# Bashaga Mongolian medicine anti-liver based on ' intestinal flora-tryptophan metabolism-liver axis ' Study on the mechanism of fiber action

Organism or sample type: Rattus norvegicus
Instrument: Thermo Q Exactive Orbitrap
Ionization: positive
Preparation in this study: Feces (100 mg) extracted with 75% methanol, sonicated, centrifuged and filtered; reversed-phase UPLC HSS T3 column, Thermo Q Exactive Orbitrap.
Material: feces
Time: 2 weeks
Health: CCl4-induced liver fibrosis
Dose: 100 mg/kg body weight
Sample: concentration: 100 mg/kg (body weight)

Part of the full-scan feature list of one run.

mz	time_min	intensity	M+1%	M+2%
303.1549	1.54	5.5e5	-	-
247.9851	1.54	5.4e5	-	-
249.0454	1.54	5.0e5	-	-
262.1396	1.54	5.0e5	-	-
233.9820	1.54	4.9e5	-	-
308.1337	1.54	4.6e5	-	-
219.1701	1.54	4.4e5	-	-
204.0978	1.54	4.3e5	-	-
265.0230	1.54	4.1e5	-	-
185.1397	1.54	4.0e5	-	-
199.0251	1.54	4.0e5	-	-
259.1651	1.54	4.0e5	-	-
302.1346	1.54	3.9e5	-	-
230.0772	1.54	3.8e5	-	-
131.0340	1.54	3.6e5	-	-
247.1652	1.54	3.6e5	-	-
236.1129	1.54	3.4e5	-	-
219.1339	1.54	3.4e5	-	-
196.1081	1.54	3.4e5	-	-
275.9929	1.54	3.3e5	-	-
261.1444	1.54	3.2e5	-	-
363.1760	1.54	3.1e5	-	-
215.9716	1.54	3.1e5	-	-
263.1600	1.54	3.1e5	-	-
217.1546	1.54	2.7e5	-	-
415.0528	1.54	2.6e5	-	-
120.1021	1.54	2.6e5	-	-
239.1140	1.54	2.5e5	-	-
344.1450	1.54	1.9e5	-	-
286.1396	1.54	1.9e5	-	-
293.1339	1.54	1.8e5	-	-
359.1560	1.54	1.8e5	-	-
240.0979	1.54	1.5e5	-	-
333.1761	1.54	1.5e5	-	-
232.1079	1.54	1.3e5	-	-
263.0873	1.54	1.3e5	-	-
246.1811	1.58	1.8e6	11	-
155.9746	1.58	1.8e6	-	-
132.9584	1.58	1.7e6	-	-
206.1023	1.58	1.3e6	-	-
208.1180	1.58	1.2e6	-	-
206.1387	1.58	1.2e6	-	-
421.0191	1.58	1.1e6	-	-
275.1599	1.58	8.6e5	-	-
166.0533	1.58	8.3e5	-	-
325.0214	1.58	7.7e5	-	-
218.1023	1.58	7.5e5	-	-
146.0812	1.58	7.4e5	-	-
330.1183	1.58	7.3e5	-	-
253.0002	1.58	7.0e5	-	-
173.0922	1.58	6.5e5	-	-
262.9848	1.58	5.3e5	-	-
114.0553	1.58	5.2e5	-	-
279.0000	1.58	5.1e5	-	-
198.9688	1.58	4.7e5	-	-
294.0031	1.58	4.5e5	-	-
216.9794	1.58	4.4e5	-	-
230.1022	1.58	4.2e5	-	-
245.0767	1.58	4.1e5	-	-
233.0631	1.58	3.9e5	-	-
220.1179	1.58	3.8e5	-	-
177.1003	1.58	3.7e5	-	-
238.1286	1.58	3.7e5	-	-
203.1025	1.58	3.5e5	-	-
188.0665	1.58	3.4e5	-	-
252.1077	1.58	3.4e5	-	-
205.1184	1.58	3.3e5	-	-
262.0007	1.58	3.0e5	-	-
185.9849	1.58	3.0e5	-	-
259.1288	1.58	2.9e5	-	-
224.5999	1.58	2.7e5	-	-
314.1344	1.58	2.7e5	-	-
158.0925	1.58	2.6e5	-	-
163.0601	1.58	2.6e5	-	-
383.1230	1.58	2.5e5	-	-
282.1185	1.58	2.5e5	-	-
213.1234	1.58	2.4e5	-	-
173.9611	1.58	2.3e5	-	-
300.9769	1.58	2.2e5	-	-
254.1135	1.58	2.2e5	-	-
235.1286	1.58	2.1e5	-	-
172.9736	1.58	2.1e5	-	-
220.0815	1.58	2.1e5	-	-
234.1084	1.58	2.0e5	-	-
272.1239	1.58	1.9e5	-	-
229.9877	1.58	1.7e5	-	-
202.9637	1.58	1.7e5	-	-
264.1442	1.58	1.6e5	-	-
142.0495	1.58	1.5e5	-	-
444.9280	1.58	1.3e5	-	-
240.9559	1.61	2.2e6	-	-
355.0320	1.61	1.9e6	-	-
222.9899	1.61	1.7e6	-	-
263.9927	1.61	1.6e6	-	-
295.0110	1.61	1.4e6	-	-
175.1078	1.61	1.3e6	-	-
144.9583	1.61	1.0e6	-	-
176.1281	1.61	9.1e5	-	-
246.0058	1.61	7.1e5	-	-
242.9529	1.61	6.8e5	-	-
385.0428	1.61	6.8e5	-	-
219.0349	1.61	5.6e5	-	-
391.0084	1.61	5.4e5	-	-
270.1006	1.61	5.1e5	-	-
193.0251	1.61	5.1e5	-	-
250.1286	1.61	5.0e5	-	-
167.9743	1.61	4.9e5	-	-
354.0241	1.61	4.4e5	-	-
169.0145	1.61	3.6e5	-	-
203.9716	1.61	3.5e5	-	-
233.1608	1.61	3.5e5	-	-
311.0058	1.61	3.4e5	-	-
177.0871	1.61	3.3e5	-	-
160.9532	1.61	3.1e5	-	-
185.9611	1.61	2.9e5	-	-
249.9877	1.61	2.8e5	-	-
129.0660	1.61	2.8e5	-	-
277.1393	1.61	2.5e5	-	-
245.9823	1.61	2.4e5	-	-
184.9735	1.61	2.0e5	-	-
364.1710	1.61	1.9e5	-	-
125.0711	1.61	1.8e5	-	-
139.0754	1.61	1.7e5	-	-
191.1026	1.61	1.4e5	-	-
173.0422	1.65	1.9e6	-	-
178.0198	1.65	1.4e6	-	-
202.1914	1.65	1.2e6	-	-
133.0596	1.65	9.9e5	-	-
174.0762	1.65	9.1e5	-	-
291.1371	1.65	6.0e5	-	-
133.0496	1.65	5.4e5	-	-
216.1231	1.65	5.1e5	-	-
234.1336	1.65	4.2e5	-	-
402.1619	1.65	3.7e5	-	-
243.1451	1.65	3.7e5	-	-
158.0812	1.65	3.6e5	-	-
189.0870	1.65	3.5e5	-	-
262.1032	1.65	3.1e5	-	-
201.1597	1.65	2.8e5	-	-
307.1140	1.65	2.3e5	-	-
259.9982	1.65	2.1e5	-	-
139.0391	1.65	1.8e5	-	-
128.9635	1.65	1.6e5	-	-
116.9665	1.65	1.5e5	-	-
132.0771	1.69	2.1e6	-	-
274.0920	1.69	1.7e6	-	-
206.9950	1.69	1.3e6	-	-
204.9794	1.69	1.3e6	-	-
104.0710	1.69	1.1e6	-	-
365.1052	1.69	1.0e6	-	-
310.1132	1.69	9.3e5	-	-
157.0608	1.69	8.7e5	-	-
126.0551	1.69	7.8e5	-	-
292.1024	1.69	7.7e5	-	-
260.0530	1.69	6.8e5	-	-
360.1500	1.69	6.6e5	-	-
277.0005	1.69	6.2e5	-	-
170.0336	1.69	5.9e5	-	-
205.0819	1.69	5.7e5	-	-
148.9896	1.69	5.3e5	-	-
115.0392	1.69	4.6e5	-	-
254.9806	1.69	4.5e5	-	-
297.1444	1.69	4.2e5	-	-
190.9841	1.69	4.1e5	-	-
146.9739	1.69	4.1e5	-	-
161.0921	1.69	3.9e5	-	-
168.0866	1.69	3.8e5	-	-
150.0766	1.69	3.6e5	-	-
267.9749	1.69	3.2e5	-	-
294.9747	1.69	3.1e5	-	-
197.9849	1.69	3.0e5	-	-
311.9929	1.69	2.7e5	-	-
192.0868	1.69	2.5e5	-	-
235.0924	1.69	2.4e5	-	-
191.0662	1.69	1.7e5	-	-
187.0714	1.69	1.7e5	-	-
322.0218	1.72	2.0e6	-	-
443.0481	1.72	1.6e6	-	-
232.9742	1.72	1.6e6	-	-
144.0656	1.72	1.5e6	-	-
215.9954	1.72	1.5e6	-	-
276.0165	1.72	1.4e6	-	-
194.1024	1.72	1.0e6	-	-
145.0496	1.72	6.3e5	-	-
306.0268	1.72	5.5e5	-	-
127.0391	1.72	5.3e5	-	-
325.1130	1.72	4.5e5	-	-
397.0425	1.72	4.4e5	-	-
426.0690	1.72	4.2e5	-	-
184.9533	1.72	3.8e5	-	-
294.0269	1.72	3.7e5	-	-
304.0113	1.72	3.6e5	-	-
374.1556	1.72	3.5e5	-	-
113.0002	1.72	3.5e5	-	-
227.9953	1.72	3.5e5	-	-
248.1240	1.72	3.3e5	-	-
337.0214	1.72	3.3e5	-	-
303.1663	1.72	3.2e5	-	-
279.0160	1.72	2.8e5	-	-
307.0109	1.72	2.1e5	-	-
258.0058	1.72	2.0e5	-	-
255.1339	1.75	1.7e6	-	-
168.0656	1.75	1.6e6	-	-
266.1234	1.75	6.5e5	-	-
366.1395	1.75	5.1e5	-	-
234.0972	1.75	4.1e5	-	-
248.1130	1.75	4.1e5	-	-
241.1295	1.75	4.0e5	-	-
299.1350	1.75	3.4e5	-	-
216.0866	1.75	3.1e5	-	-
182.0561	1.75	3.1e5	-	-
172.0717	1.75	3.0e5	-	-
246.9899	1.75	2.2e5	-	-
264.1077	1.75	2.2e5	-	-
337.1598	1.75	2.1e5	-	-
217.0820	1.75	2.1e5	-	-
140.0707	1.79	2.0e6	-	-
276.1189	1.79	1.9e6	14	13
246.1085	1.79	1.7e6	-	-
219.0976	1.79	1.7e6	-	-
190.1075	1.79	1.6e6	-	-
154.0499	1.79	1.5e6	-	-
202.0822	1.79	1.5e6	-	-
114.0666	1.79	1.3e6	-	-
208.1544	1.79	1.0e6	-	-
198.0874	1.79	1.0e6	-	-
290.1345	1.79	9.6e5	-	-
320.1451	1.79	9.1e5	-	-
307.1499	1.79	8.3e5	-	-
227.1138	1.79	8.1e5	-	-
259.1401	1.79	7.5e5	-	-
188.0918	1.79	7.4e5	-	-
184.0605	1.79	7.2e5	-	-
301.1508	1.79	7.1e5	-	-
303.1186	1.79	7.1e5	-	-
229.1296	1.79	6.6e5	-	-
129.1024	1.79	6.4e5	-	-
230.1135	1.79	5.7e5	-	-
101.0602	1.79	5.6e5	-	-
239.0809	1.79	5.5e5	-	-
232.1179	1.79	5.5e5	-	-
280.1389	1.79	5.4e5	-	-
233.1131	1.79	5.4e5	-	-
171.0765	1.79	5.3e5	-	-
197.0558	1.79	5.2e5	-	-
249.1082	1.79	5.1e5	-	-
230.0958	1.79	5.1e5	-	-
187.1077	1.79	5.0e5	-	-
192.1231	1.79	4.9e5	-	-
222.1336	1.79	4.9e5	-	-
216.0978	1.79	4.8e5	-	-
389.1919	1.79	4.7e5	-	-
128.0708	1.79	4.6e5	-	-
201.0870	1.79	4.5e5	-	-
185.0921	1.79	4.2e5	-	-
142.0862	1.79	4.1e5	-	-
217.1183	1.79	4.0e5	-	-
171.1128	1.79	3.9e5	-	-
244.1655	1.79	3.8e5	-	-
322.1496	1.79	3.8e5	-	-
336.1553	1.79	3.8e5	-	-
289.1391	1.79	3.7e5	-	-
186.0874	1.79	3.7e5	-	-
233.1496	1.79	3.6e5	-	-
241.1182	1.79	3.5e5	-	-
143.0816	1.79	3.5e5	-	-
186.1125	1.79	3.4e5	-	-
172.0969	1.79	3.4e5	-	-
306.1548	1.79	3.3e5	-	-
231.0977	1.79	3.3e5	-	-
174.0874	1.79	3.1e5	-	-
387.1758	1.79	3.1e5	-	-
258.1447	1.79	3.1e5	-	-
310.1496	1.79	2.9e5	-	-
335.1349	1.79	2.9e5	-	-
247.1652	1.79	2.9e5	-	-
218.1135	1.79	2.9e5	-	-
232.0927	1.79	2.9e5	-	-
200.0919	1.79	2.9e5	-	-
249.1444	1.79	2.8e5	-	-
196.0718	1.79	2.7e5	-	-
276.1553	1.79	2.7e5	-	-
118.1229	1.79	2.7e5	-	-
250.0928	1.79	2.7e5	-	-
242.1134	1.79	2.6e5	-	-
309.0265	1.79	2.6e5	-	-
285.1445	1.79	2.6e5	-	-
199.1078	1.79	2.5e5	-	-
306.1291	1.79	2.5e5	-	-
321.1292	1.79	2.4e5	-	-
317.1455	1.79	2.4e5	-	-
244.0927	1.79	2.4e5	-	-
201.1234	1.79	2.4e5	-	-
247.1400	1.79	2.4e5	-	-
170.0924	1.79	2.3e5	-	-
114.9481	1.79	2.2e5	-	-
259.1037	1.79	2.2e5	-	-
112.0761	1.79	2.1e5	-	-
294.1544	1.79	2.0e5	-	-
113.0237	1.79	1.9e5	-	-
247.1288	1.79	1.9e5	-	-
160.1332	1.83	1.4e6	-	-
266.1597	1.83	1.2e6	-	-
204.1231	1.83	5.0e5	-	-
174.1126	1.83	4.8e5	-	-
308.1270	1.83	4.7e5	-	-
172.1081	1.83	3.5e5	-	-
202.1075	1.83	3.1e5	-	-
262.1286	1.83	3.0e5	-	-
291.1187	1.83	2.7e5	-	-
152.0819	1.83	1.9e5	-	-
148.0427	1.83	1.9e5	-	-
228.0977	1.83	1.8e5	-	-
188.9845	1.83	1.7e5	-	-
272.1716	1.83	1.7e5	-	-
232.1294	1.83	1.7e5	-	-
129.0203	1.83	1.6e5	-	-
242.1021	1.86	3.5e5	-	-
146.1539	1.86	2.7e5	-	-
218.1387	1.86	2.6e5	-	-
188.1030	1.86	2.5e5	-	-
162.9926	1.86	2.3e5	-	-
200.9845	1.86	1.9e5	-	-
243.1339	1.86	1.8e5	-	-
182.0813	1.86	1.6e5	-	-
173.9849	1.90	2.1e6	-	-
184.0717	1.90	2.0e6	10	-
172.9772	1.90	1.6e6	-	-
127.9795	1.90	1.2e6	-	-
145.9899	1.90	6.1e5	-	-
104.9638	1.90	6.0e5	-	-
150.9690	1.90	3.3e5	-	-
144.9975	1.90	2.5e5	-	-
216.9670	1.90	2.3e5	-	-
168.9826	1.90	2.1e5	-	-
143.9971	1.90	2.0e5	-	-
169.9902	1.90	1.7e5	-	-
168.0135	1.90	1.6e5	-	-
176.9594	1.93	9.6e5	-	-
159.0132	1.93	2.3e5	-	-
182.0292	1.93	1.5e5	-	-
141.9527	1.97	4.3e5	-	-
177.9797	2.00	5.0e5	-	-
193.9301	2.00	2.1e5	-	-
254.8441	2.00	1.7e5	-	-
219.8757	2.00	1.6e5	-	-
427.3571	2.00	1.4e5	-	-
280.9044	2.00	1.3e5	-	-
178.9750	2.00	1.3e5	-	-
276.8966	2.03	2.0e6	-	-
118.9429	2.03	1.9e6	-	-
241.8837	2.03	1.8e6	-	-
140.9618	2.03	1.6e6	12	-
246.8622	2.03	1.6e6	-	-
259.8942	2.03	1.6e6	-	-
145.9545	2.03	1.5e6	-	-
282.8833	2.03	1.2e6	-	-
140.9959	2.03	9.2e5	-	-
116.9722	2.03	8.6e5	-	-
146.9614	2.03	8.4e5	-	-
100.9321	2.03	7.9e5	-	-
236.8779	2.03	7.1e5	-	-
154.9669	2.03	7.0e5	-	-
158.9722	2.03	6.8e5	-	-
149.9610	2.03	6.6e5	-	-
158.9489	2.03	6.4e5	-	-
144.9823	2.03	5.8e5	-	-
117.9800	2.03	5.3e5	-	-
253.8805	2.03	5.2e5	-	-
254.8884	2.03	3.8e5	-	-
363.7894	2.03	3.7e5	-	-
115.9796	2.03	3.6e5	-	-
183.9888	2.03	3.6e5	-	-
248.9008	2.03	3.1e5	-	-
116.9520	2.03	2.9e5	-	-
126.9557	2.03	2.8e5	-	-
318.7921	2.03	2.7e5	-	-
277.9047	2.03	2.5e5	-	-
303.8837	2.03	2.4e5	-	-
235.8702	2.03	2.4e5	-	-
121.9664	2.03	2.4e5	-	-
114.9717	2.03	2.3e5	-	-
274.9011	2.03	2.3e5	-	-
190.9875	2.03	2.3e5	-	-
160.9491	2.03	2.2e5	-	-
243.8995	2.03	2.2e5	-	-
113.9597	2.03	2.2e5	-	-
336.8026	2.03	2.1e5	-	-
167.9667	2.03	1.9e5	-	-
208.8831	2.03	1.8e5	-	-
306.8833	2.03	1.7e5	-	-
230.8900	2.03	1.7e5	-	-
131.9509	2.03	1.7e5	-	-
169.9774	2.03	1.7e5	-	-
318.9075	2.03	1.6e5	-	-
263.8652	2.03	1.6e5	-	-
164.9691	2.03	1.6e5	-	-
290.9121	2.03	1.6e5	-	-
144.9625	2.03	1.5e5	-	-
239.8889	2.03	1.5e5	-	-
